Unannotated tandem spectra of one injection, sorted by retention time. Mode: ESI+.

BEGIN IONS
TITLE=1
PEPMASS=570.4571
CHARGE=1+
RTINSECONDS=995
67.028 62
68.999 69
71.057 174
73.074 41
81.060 142
83.056 123
85.059 150
86.062 81
87.078 52
89.019 915
95.082 228
97.112 109
109.073 135
120.967 58
123.028 71
133.052 999
135.100 63
137.051 57
146.887 53
177.080 263
184.050 359
220.978 79
225.245 40
270.334 247
271.296 75
272.118 111
283.172 49
311.218 71
327.203 46
371.184 527
471.463 52
499.493 70
511.350 440
535.516 46
552.462 77
END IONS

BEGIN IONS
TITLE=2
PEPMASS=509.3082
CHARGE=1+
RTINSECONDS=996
104.107 284
105.071 79
123.129 54
184.109 66
346.362 98
351.252 96
381.338 148
403.324 160
448.362 186
449.294 220
463.330 999
466.328 973
491.460 70
END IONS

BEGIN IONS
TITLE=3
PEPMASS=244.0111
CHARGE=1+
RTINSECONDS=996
54.910 999
57.020 46
58.089 48
69.067 41
72.914 248
81.012 82
84.889 127
95.125 55
97.130 44
111.992 66
114.025 68
131.950 86
142.043 48
143.969 52
157.914 44
159.962 269
161.944 54
188.048 147
202.075 65
216.102 185
225.998 140
END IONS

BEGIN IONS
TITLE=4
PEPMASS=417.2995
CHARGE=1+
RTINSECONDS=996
56.952 192
69.088 378
71.024 162
74.055 47
83.051 173
95.080 41
109.060 51
111.098 42
119.084 577
120.084 390
121.067 102
123.121 57
135.063 67
149.026 999
166.896 58
265.190 41
339.307 48
346.808 65
361.124 41
399.202 53
END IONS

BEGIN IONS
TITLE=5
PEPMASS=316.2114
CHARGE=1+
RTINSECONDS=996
54.963 75
57.079 118
58.038 56
71.027 50
81.023 84
83.105 46
85.056 85
91.124 58
95.052 70
102.081 308
114.919 45
123.102 205
139.057 124
139.984 55
159.045 146
176.037 229
184.069 57
202.000 40
203.085 72
204.181 60
216.053 999
245.247 50
257.325 49
260.018 109
263.092 50
END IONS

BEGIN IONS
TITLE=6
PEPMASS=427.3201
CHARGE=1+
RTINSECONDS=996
57.027 80
71.058 136
81.078 45
121.119 109
139.141 265
165.080 54
185.143 199
203.133 999
END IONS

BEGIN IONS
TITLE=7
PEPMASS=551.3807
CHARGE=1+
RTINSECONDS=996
86.066 73
104.121 524
105.068 139
146.940 78
149.013 56
184.025 288
221.038 140
222.107 54
223.048 98
225.089 100
227.098 70
239.019 181
239.736 43
240.120 42
241.020 114
297.057 69
298.815 62
299.954 45
301.039 85
369.136 46
370.946 48
411.207 141
492.404 151
493.284 999
END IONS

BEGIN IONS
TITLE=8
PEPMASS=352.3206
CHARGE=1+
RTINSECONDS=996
54.987 103
56.965 63
66.909 57
69.031 80
71.020 72
81.019 236
82.994 97
84.033 45
84.931 44
95.043 207
97.070 66
99.017 999
101.079 82
109.108 207
111.114 68
133.086 40
137.172 61
151.094 53
195.227 51
282.346 50
296.115 49
317.263 105
334.206 48
335.223 245
END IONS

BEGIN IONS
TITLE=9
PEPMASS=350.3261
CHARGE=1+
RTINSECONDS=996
57.026 291
58.994 46
70.992 177
81.031 51
89.059 989
98.949 48
107.009 79
109.039 48
123.146 49
133.082 248
135.009 51
143.082 61
147.105 55
151.057 999
161.122 142
171.079 113
202.167 52
252.122 89
290.186 48
294.203 62
332.220 42
333.350 51
END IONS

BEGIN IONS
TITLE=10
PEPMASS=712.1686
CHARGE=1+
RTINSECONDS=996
86.080 94
111.059 106
155.113 76
184.062 999
212.137 76
251.207 111
273.268 77
294.276 76
353.684 117
363.908 93
367.134 82
371.091 142
380.779 181
428.877 83
451.046 75
451.994 79
463.019 84
464.543 94
469.286 89
473.164 152
483.288 140
485.447 84
492.899 100
507.019 102
523.068 97
529.226 483
529.725 151
567.514 108
575.143 85
592.865 246
618.261 151
639.293 127
651.371 101
652.562 133
653.349 397
694.328 99
END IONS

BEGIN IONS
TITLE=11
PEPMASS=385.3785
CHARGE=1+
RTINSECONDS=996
72.994 149
91.061 155
99.061 166
102.125 58
123.061 45
149.053 198
167.030 157
221.116 368
225.096 999
226.973 151
239.050 413
280.835 46
283.067 41
295.056 120
298.990 260
324.295 724
357.848 52
367.299 49
END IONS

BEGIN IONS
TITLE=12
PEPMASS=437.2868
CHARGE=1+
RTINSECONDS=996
57.003 62
71.048 49
88.993 383
133.049 361
151.103 46
177.141 57
195.089 49
239.143 390
266.316 999
284.308 445
364.308 108
420.375 234
END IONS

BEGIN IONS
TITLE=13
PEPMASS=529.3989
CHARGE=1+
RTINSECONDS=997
86.089 52
104.124 734
105.108 187
184.094 999
185.057 266
512.404 249
END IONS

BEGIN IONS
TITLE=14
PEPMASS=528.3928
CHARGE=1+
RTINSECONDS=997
86.080 62
89.036 40
102.113 95
104.121 859
184.001 999
469.363 177
510.420 182
END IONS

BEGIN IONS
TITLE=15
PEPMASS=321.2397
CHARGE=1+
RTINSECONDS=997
54.914 229
57.004 504
66.988 366
69.025 378
70.996 286
85.049 402
95.054 896
97.117 307
98.994 999
107.045 392
119.000 132
121.140 711
123.039 438
125.042 153
129.004 128
134.178 138
135.090 240
136.966 205
145.073 223
148.972 770
151.152 265
161.010 128
162.923 152
175.090 121
177.033 176
187.073 134
189.165 132
193.197 152
205.101 266
226.829 150
258.198 135
261.056 147
265.061 520
279.052 124
293.167 145
303.302 922
END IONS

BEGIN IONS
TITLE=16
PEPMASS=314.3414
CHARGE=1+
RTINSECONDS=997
54.900 925
56.957 116
57.962 188
78.974 63
81.060 501
91.048 853
92.103 555
99.050 128
148.996 408
149.949 260
153.055 65
225.029 999
225.946 69
296.266 87
END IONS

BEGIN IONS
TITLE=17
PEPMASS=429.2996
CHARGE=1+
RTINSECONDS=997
56.973 81
69.010 41
71.071 69
72.976 134
80.973 40
85.009 128
90.972 86
99.023 100
133.078 62
139.057 74
140.161 81
149.075 112
166.945 79
185.075 79
186.119 56
203.079 285
204.086 366
205.162 161
299.240 317
327.293 193
340.904 40
355.287 999
358.245 62
358.951 428
373.230 95
END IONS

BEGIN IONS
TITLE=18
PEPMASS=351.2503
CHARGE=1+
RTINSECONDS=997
56.942 154
58.995 51
66.964 42
69.072 89
71.087 142
81.044 107
83.082 63
84.087 52
85.044 99
89.017 181
95.078 184
97.086 96
99.009 999
101.097 228
102.038 147
107.109 46
121.060 83
123.039 145
133.042 88
137.035 111
143.057 114
145.028 82
149.041 59
151.041 188
151.921 42
165.128 49
171.046 43
193.102 87
202.098 104
228.053 155
249.116 50
291.104 62
295.171 310
305.364 46
333.316 186
334.866 48
END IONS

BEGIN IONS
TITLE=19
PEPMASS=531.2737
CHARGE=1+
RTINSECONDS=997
104.096 276
105.146 100
119.133 999
133.057 126
184.079 291
185.116 142
186.027 83
470.272 78
513.432 96
END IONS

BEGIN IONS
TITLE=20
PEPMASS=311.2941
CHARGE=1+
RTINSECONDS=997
54.970 87
56.955 278
66.957 63
68.984 167
71.064 117
72.978 162
81.026 100
83.099 186
95.054 144
97.087 168
99.015 47
106.995 50
109.086 136
111.102 85
121.012 47
123.128 104
135.122 69
137.122 46
149.073 53
221.078 582
225.072 388
227.003 84
239.034 999
255.100 67
293.127 80
END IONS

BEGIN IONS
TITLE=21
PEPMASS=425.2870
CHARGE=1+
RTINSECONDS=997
57.035 97
71.038 144
139.136 297
185.125 280
202.985 999
END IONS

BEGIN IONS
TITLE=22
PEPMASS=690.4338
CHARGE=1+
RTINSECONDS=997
86.092 49
184.101 999
212.166 112
507.309 97
631.377 96
END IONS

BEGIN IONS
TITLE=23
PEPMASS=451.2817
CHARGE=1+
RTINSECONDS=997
57.024 136
69.052 41
71.030 171
72.099 44
83.016 42
85.096 161
86.123 60
89.091 41
95.041 88
97.080 59
108.983 56
121.141 45
123.124 162
124.157 44
133.148 50
135.109 49
137.005 47
141.099 999
142.100 460
149.052 227
150.055 46
151.089 49
163.132 55
247.091 42
339.186 76
377.058 57
379.153 45
391.347 153
395.250 638
415.324 248
433.265 279
END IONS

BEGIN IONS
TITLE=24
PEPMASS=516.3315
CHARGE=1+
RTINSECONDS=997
85.078 85
88.035 76
102.133 999
119.092 217
135.065 44
184.053 110
415.236 71
457.115 116
457.521 52
498.211 49
498.532 46
END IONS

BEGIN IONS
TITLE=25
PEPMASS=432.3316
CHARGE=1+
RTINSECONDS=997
69.011 61
119.104 999
135.123 386
270.293 105
282.185 61
285.159 53
397.245 89
END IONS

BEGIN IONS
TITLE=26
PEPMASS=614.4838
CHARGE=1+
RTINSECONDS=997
70.940 46
86.975 49
89.041 625
133.041 596
147.007 89
177.126 219
221.141 49
270.326 350
271.254 285
272.280 118
283.179 58
415.244 141
489.444 105
490.323 999
568.323 90
END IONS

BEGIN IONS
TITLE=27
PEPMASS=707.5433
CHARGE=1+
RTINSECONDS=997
86.122 72
184.018 190
340.224 73
365.265 999
END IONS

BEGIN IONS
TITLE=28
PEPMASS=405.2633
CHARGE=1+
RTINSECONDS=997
56.937 269
67.093 67
69.014 84
71.012 264
81.108 144
92.999 74
95.078 111
109.086 302
113.089 126
121.091 62
123.103 104
127.090 549
135.064 123
148.949 999
151.013 77
166.950 81
171.139 100
172.108 183
173.040 114
223.172 155
225.010 128
226.087 95
227.031 170
227.889 78
240.911 68
242.161 91
285.175 60
293.065 74
298.209 115
302.009 64
345.207 96
349.127 199
359.181 67
363.067 158
387.002 63
387.427 148
END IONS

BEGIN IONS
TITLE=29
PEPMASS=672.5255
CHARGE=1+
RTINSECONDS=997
86.073 124
89.098 140
133.071 137
147.038 90
148.959 90
183.970 449
271.278 58
489.302 138
489.667 55
490.350 348
491.388 999
614.286 110
615.320 732
END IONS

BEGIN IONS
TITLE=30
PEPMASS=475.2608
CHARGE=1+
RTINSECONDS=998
289.030 115
307.130 224
345.124 393
363.167 757
401.262 365
419.204 999
END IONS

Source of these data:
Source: Homo sapiens
Instrument: Orbitrap Eclipse
Preparation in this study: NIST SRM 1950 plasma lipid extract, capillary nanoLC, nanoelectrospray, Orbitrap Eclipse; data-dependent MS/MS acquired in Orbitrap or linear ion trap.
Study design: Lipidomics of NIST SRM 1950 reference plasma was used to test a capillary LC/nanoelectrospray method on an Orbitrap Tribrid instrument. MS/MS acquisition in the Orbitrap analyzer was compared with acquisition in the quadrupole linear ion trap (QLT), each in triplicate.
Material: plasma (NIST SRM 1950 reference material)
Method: MS/MS in quadrupole linear ion trap
Title: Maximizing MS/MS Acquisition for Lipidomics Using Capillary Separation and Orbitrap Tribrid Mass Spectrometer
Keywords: lipidomics, nanoLC, tribrid instrument
Repository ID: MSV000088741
